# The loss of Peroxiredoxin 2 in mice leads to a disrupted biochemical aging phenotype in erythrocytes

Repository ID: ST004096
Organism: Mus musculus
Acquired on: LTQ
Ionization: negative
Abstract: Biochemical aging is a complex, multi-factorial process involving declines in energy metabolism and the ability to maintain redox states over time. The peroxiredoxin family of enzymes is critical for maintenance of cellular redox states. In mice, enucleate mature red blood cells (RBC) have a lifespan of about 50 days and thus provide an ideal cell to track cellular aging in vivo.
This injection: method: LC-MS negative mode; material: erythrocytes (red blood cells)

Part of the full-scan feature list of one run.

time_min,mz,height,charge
0.54,364.9,1.8e4,1
0.55,265.0,1.5e5,1
0.55,132.1,3.6e4,-
0.55,339.0,1.5e5,1
0.57,191.0,6.2e4,1
0.57,275.1,2.6e4,1
0.57,185.1,2.5e4,-
0.60,169.0,1.9e5,-
0.60,259.1,7.0e4,1
0.60,267.0,5.8e4,-
0.60,436.8,1.9e4,-
0.61,195.0,2.7e5,-
0.61,292.9,1.3e5,-
0.61,143.0,9.9e4,1
0.61,390.7,8.9e4,-
0.61,364.7,6.9e4,1
0.61,229.0,6.8e4,-
0.61,488.5,5.5e4,-
0.61,284.9,4.8e4,1
0.61,454.7,4.1e4,1
0.61,186.9,4.0e4,-
0.61,356.9,3.9e4,-
0.61,424.8,2.7e4,-
0.61,586.4,2.5e4,-
0.61,560.5,2.3e4,1
0.61,522.5,1.9e4,-
0.61,117.1,1.8e4,1
0.61,157.0,6.3e4,-
0.61,326.9,3.1e4,-
0.61,130.1,1.8e4,-
0.63,305.2,7.5e4,-
0.63,708.8,5.9e4,1
0.63,146.1,5.3e4,-
0.63,173.1,2.7e4,-
0.63,244.0,2.4e4,-
0.63,806.6,2.1e4,-
0.63,611.2,1.1e5,-
0.63,347.1,9.8e4,1
0.63,444.9,4.8e4,1
0.63,207.0,4.5e4,-
0.63,132.2,3.4e4,-
0.63,362.1,3.3e4,-
0.63,175.1,2.5e4,-
0.63,542.7,2.0e4,-
0.63,230.0,1.7e4,-
0.64,133.1,2.6e5,-
0.64,382.8,4.1e4,1
0.64,204.9,2.4e4,-
0.64,264.8,1.7e4,-
0.65,182.0,3.9e4,-
0.65,197.9,3.5e4,-
0.65,302.9,3.1e4,-
0.65,459.5,2.6e4,-
0.65,355.6,1.7e4,-
0.66,195.9,7.7e4,-
0.66,462.4,7.4e4,-
0.66,193.8,5.8e4,-
0.66,515.3,4.4e4,-
0.66,464.6,3.6e4,-
0.66,517.5,3.5e4,-
0.66,463.8,3.4e4,-
0.66,141.0,3.2e4,-
0.66,513.1,2.9e4,-
0.66,328.0,2.6e4,-
0.66,197.2,2.2e4,-
0.66,514.3,2.2e4,-
0.66,330.1,2.1e4,-
0.66,301.6,1.7e4,-
0.66,460.4,4.4e4,1
0.66,201.0,3.4e4,-
0.66,140.2,1.8e4,-
0.67,99.2,2.1e5,-
0.67,214.9,6.9e4,-
0.67,396.7,4.5e4,-
0.67,109.0,3.7e4,-
0.67,111.0,3.5e4,-
0.67,154.9,3.3e4,-
0.67,412.7,3.3e4,-
0.67,199.0,2.6e4,-
0.67,177.0,2.6e4,-
0.67,410.6,1.7e4,-
0.68,305.1,1.5e5,1
0.68,119.1,1.4e5,-
0.68,347.0,1.3e5,1
0.68,202.9,5.4e4,-
0.68,219.0,4.4e4,-
0.68,250.8,4.4e4,-
0.68,633.1,4.2e4,-
0.68,137.0,4.1e4,-
0.68,655.3,3.2e4,-
0.68,692.2,3.0e4,-
0.68,510.9,2.9e4,-
0.68,556.5,2.9e4,-
0.68,508.6,2.9e4,-
0.68,709.3,2.9e4,-
0.68,490.7,2.9e4,-
0.68,240.8,2.6e4,-
0.68,678.7,2.6e4,1
0.68,384.8,2.5e4,-
0.68,671.2,2.5e4,-
0.68,221.0,2.4e4,-
0.68,593.7,2.4e4,-
0.68,569.5,2.4e4,-
0.68,414.6,2.4e4,-
0.68,618.4,2.3e4,-
0.68,519.8,2.3e4,-
0.68,544.9,2.3e4,-
0.68,600.3,2.2e4,-
0.68,518.5,2.2e4,-
0.68,400.7,2.2e4,-
0.68,608.5,2.2e4,-
0.68,613.4,2.2e4,-
0.68,426.9,2.1e4,-
0.68,601.2,2.1e4,-
0.68,324.8,2.1e4,-
0.68,452.1,2.0e4,-
0.68,440.8,1.9e4,-
0.68,610.4,1.9e4,-
0.68,705.4,1.9e4,-
0.68,625.5,1.8e4,-
0.68,650.5,1.8e4,-
0.68,558.8,1.8e4,-
0.68,566.6,1.8e4,-
0.68,755.7,1.7e4,-
0.68,340.7,1.7e4,-
0.68,531.5,1.7e4,-
0.68,125.1,1.7e5,1
0.68,244.8,1.7e5,-
0.68,228.8,1.3e5,-
0.68,135.1,1.2e5,1
0.68,173.1,9.8e4,-
0.68,366.6,8.0e4,-
0.68,350.6,7.3e4,-
0.68,266.8,7.1e4,-
0.68,450.5,6.6e4,1
0.68,328.6,6.4e4,-
0.68,127.1,5.4e4,-
0.68,472.6,4.5e4,1
0.68,388.7,4.0e4,-
0.68,362.2,3.9e4,1
0.68,282.7,3.9e4,-
0.68,404.6,3.5e4,-
0.68,486.7,3.3e4,1
0.68,634.0,3.2e4,-
0.68,468.5,3.2e4,-
0.68,506.6,3.1e4,-
0.68,452.6,3.1e4,-
0.68,465.9,3.1e4,-
0.68,629.4,3.0e4,-
0.68,640.5,2.9e4,-
0.68,368.8,2.9e4,-
0.68,382.2,2.9e4,-
0.68,484.6,2.8e4,-
0.68,654.4,2.8e4,-
0.68,567.7,2.7e4,-
0.68,522.6,2.7e4,-
0.68,471.8,2.7e4,-
0.68,586.6,2.7e4,-
0.68,541.9,2.7e4,-
0.68,509.7,2.7e4,-
0.68,360.6,2.7e4,-
0.68,604.4,2.7e4,-
0.68,648.5,2.6e4,-
0.68,434.7,2.6e4,-
0.68,673.0,2.6e4,-
0.68,427.8,2.6e4,-
0.68,448.7,2.5e4,-
0.68,312.8,2.5e4,-
0.68,428.7,2.5e4,-
0.68,334.6,2.5e4,-
0.68,498.6,2.5e4,-
0.68,631.8,2.5e4,-
0.68,445.8,2.5e4,-
0.68,623.4,2.4e4,-
0.68,470.6,2.4e4,-
0.68,708.3,2.4e4,-
0.68,482.1,2.4e4,-
0.68,418.8,2.4e4,-
0.68,594.7,2.3e4,-
0.68,552.6,2.3e4,-
0.68,536.6,2.3e4,-
0.68,532.6,2.3e4,-
0.68,644.4,2.2e4,-
0.68,432.8,2.1e4,-
0.68,496.7,2.1e4,-
0.68,442.8,2.1e4,-
0.68,507.7,2.1e4,-
0.68,492.6,2.1e4,-
0.68,546.6,2.0e4,-
0.68,590.1,2.0e4,-
0.68,683.0,2.0e4,-
0.68,438.8,2.0e4,-
0.68,424.7,2.0e4,-
0.68,476.6,1.9e4,-
0.68,505.6,1.9e4,-
0.68,628.3,1.9e4,-
0.68,288.8,1.8e4,-
0.68,582.6,1.8e4,-
0.68,563.7,1.8e4,-
0.68,416.8,1.8e4,-
0.68,537.6,1.8e4,-
0.68,696.3,1.8e4,-
0.68,581.6,1.8e4,-
0.68,504.5,1.8e4,-
0.68,592.7,1.8e4,-
0.68,528.5,1.8e4,-
0.68,557.7,1.7e4,-
0.68,526.8,1.6e4,-
0.68,480.8,1.6e4,-
0.68,320.7,1.6e4,-
0.68,680.3,1.6e4,-
0.69,145.0,4.1e5,-
0.69,161.0,2.7e5,1
0.69,344.6,8.7e4,1
0.69,260.8,6.9e4,-
0.69,124.1,6.2e4,-
0.69,129.1,4.7e4,-
0.69,466.5,4.1e4,1
0.69,488.5,3.7e4,1
0.69,272.8,3.5e4,-
0.69,564.5,3.4e4,-
0.69,578.7,3.1e4,-
0.69,576.5,2.9e4,1
0.69,491.6,2.9e4,-
0.69,572.5,2.8e4,-
0.69,391.9,2.6e4,-
0.69,637.3,2.5e4,-
0.69,256.7,2.4e4,-
0.69,189.1,2.4e4,-
0.69,570.8,2.4e4,-
0.69,620.4,2.4e4,-
0.69,607.4,2.3e4,-
0.69,648.2,2.2e4,-
0.69,643.5,2.2e4,-
0.69,538.9,2.2e4,-
0.69,122.2,2.2e4,-
0.69,663.4,2.2e4,-
0.69,669.1,2.2e4,-
0.69,591.4,2.1e4,-
0.69,540.0,2.1e4,-
0.69,635.9,2.1e4,-
0.69,716.9,2.1e4,1
0.69,655.9,2.1e4,-
0.69,455.7,2.0e4,-
0.69,495.9,2.0e4,-
0.69,568.8,2.0e4,-
0.69,627.4,1.9e4,-
0.69,672.2,1.9e4,-
0.69,523.7,1.9e4,-
0.69,513.7,1.9e4,-
0.69,712.4,1.9e4,-
0.69,493.6,1.9e4,-
0.69,693.8,1.8e4,-
0.69,719.7,1.8e4,-
0.69,555.5,1.8e4,-
0.69,599.4,1.8e4,-
0.69,649.1,1.8e4,-
0.69,598.6,1.8e4,-
0.69,168.1,1.7e4,-
0.69,408.7,1.7e4,-
0.69,512.5,1.7e4,-
0.69,502.0,1.7e4,-
0.69,584.4,1.7e4,-
0.69,808.4,1.6e4,-
0.70,151.0,3.5e5,1
0.70,150.3,4.7e4,-
0.70,307.9,4.3e4,-
0.70,106.4,3.7e4,-
0.70,394.8,3.5e4,1
0.70,456.8,2.6e4,-
0.70,652.7,2.4e4,-
0.70,246.9,2.4e4,-
0.70,485.6,2.2e4,-
0.70,470.0,2.2e4,-
0.70,639.7,2.2e4,-
0.70,855.8,2.1e4,-
0.70,407.9,2.1e4,-
0.70,760.9,2.1e4,-
0.70,554.9,2.1e4,-
0.70,662.8,1.9e4,-
0.70,675.3,1.9e4,-
0.70,674.4,1.9e4,-
0.70,475.7,1.9e4,-
0.70,477.7,1.8e4,-
0.70,927.5,1.7e4,-
0.70,433.9,1.7e4,-
0.70,733.2,1.7e4,-
0.70,503.4,1.7e4,-
0.70,497.7,1.6e4,-
0.70,179.1,1.0e5,1
0.70,276.1,7.2e4,-
0.70,269.1,5.5e4,-
0.70,268.0,3.4e4,-
0.70,694.5,3.0e4,1
0.70,230.0,2.6e4,-
0.70,183.2,2.3e4,-
0.70,409.9,2.3e4,-
0.70,313.8,2.2e4,-
0.70,616.7,2.2e4,-
0.70,559.4,2.0e4,-
0.70,529.8,2.0e4,-
0.70,413.3,2.0e4,-
0.70,678.4,1.9e4,-
0.70,291.2,1.8e4,-
0.70,816.5,1.8e4,-
0.70,575.5,1.8e4,-
0.70,784.2,1.7e4,-
0.70,701.2,1.7e4,-
0.70,394.0,1.7e4,-
0.70,699.3,1.7e4,-
0.70,641.2,1.6e4,-
0.70,515.9,1.6e4,-
0.70,517.0,1.6e4,-
0.70,500.9,1.6e4,-
0.70,841.8,1.6e4,-
0.71,186.1,1.0e6,1
0.71,185.2,2.6e5,-
0.71,232.0,2.0e5,1
0.71,270.0,1.5e5,1
0.71,285.9,1.1e5,1
0.71,222.1,1.0e5,1
0.71,373.0,9.6e4,1
0.71,411.0,4.9e4,1
0.71,224.1,4.4e4,-
0.71,372.1,4.4e4,-
0.71,252.0,4.2e4,-
0.71,369.8,3.8e4,1
0.71,395.2,3.8e4,-
0.71,184.3,3.5e4,-
0.71,284.8,3.5e4,-
0.71,469.6,3.1e4,-
0.71,225.1,2.8e4,-
0.71,494.9,2.7e4,-
0.71,365.9,2.5e4,-
0.71,735.0,2.1e4,1
0.71,452.9,2.1e4,-
0.71,254.2,2.1e4,-
0.71,721.5,1.9e4,1
0.71,167.2,1.9e4,-
0.71,799.7,1.7e4,-
0.72,231.1,4.3e4,-
0.72,291.9,3.4e4,-
0.72,353.8,3.0e4,-
0.72,262.9,3.0e4,-
0.72,385.7,2.1e4,-
0.72,742.7,2.0e4,-
0.72,560.6,1.7e4,-
0.72,862.5,1.7e4,-
0.72,375.9,1.6e4,-
0.73,453.7,3.6e4,-
0.73,128.2,3.1e4,-
0.73,591.7,2.6e4,-
0.73,706.6,2.1e4,-
0.73,626.0,2.1e4,1
0.73,487.8,1.8e4,-
0.73,681.6,1.6e4,1
0.73,246.0,2.2e4,-
0.74,149.0,1.1e5,-
0.74,260.2,2.3e4,-
0.75,328.0,2.9e4,-
0.75,105.1,2.4e4,-
0.76,306.1,1.7e5,1
0.76,344.1,2.7e4,-
0.76,154.1,1.8e4,-
0.77,355.1,4.4e4,1
0.77,130.1,2.5e4,-
0.77,346.1,5.4e5,1
0.77,368.1,2.5e4,-
0.77,381.7,1.9e4,-
0.77,429.6,1.8e4,-
0.77,384.0,1.8e4,-
0.79,133.1,3.2e4,-
0.79,207.9,2.3e4,1
0.82,311.9,1.8e4,1
0.83,228.0,1.5e5,-
0.83,113.1,2.8e4,-
0.88,288.1,2.2e4,1
0.95,263.8,2.9e4,1
0.95,150.3,1.9e4,-
1.00,127.2,1.6e4,-
1.06,107.0,9.3e4,-
1.11,151.1,3.8e5,1
1.19,455.0,5.4e4,1
1.21,135.1,3.3e5,1
1.21,181.0,2.3e4,-
1.21,270.8,2.0e4,1
1.28,168.0,7.7e4,1
1.36,243.1,1.4e5,1
1.36,304.7,1.9e4,1
1.38,222.8,1.7e4,-
1.39,218.2,4.4e4,1
1.41,133.2,9.1e5,1
1.41,178.9,3.3e4,1
1.41,194.8,2.4e4,1
1.42,130.2,2.0e4,-
1.50,480.2,3.3e4,1
1.50,267.1,3.6e5,1
1.53,138.1,5.7e4,1
1.55,122.3,1.8e4,-
1.73,121.1,9.6e4,-
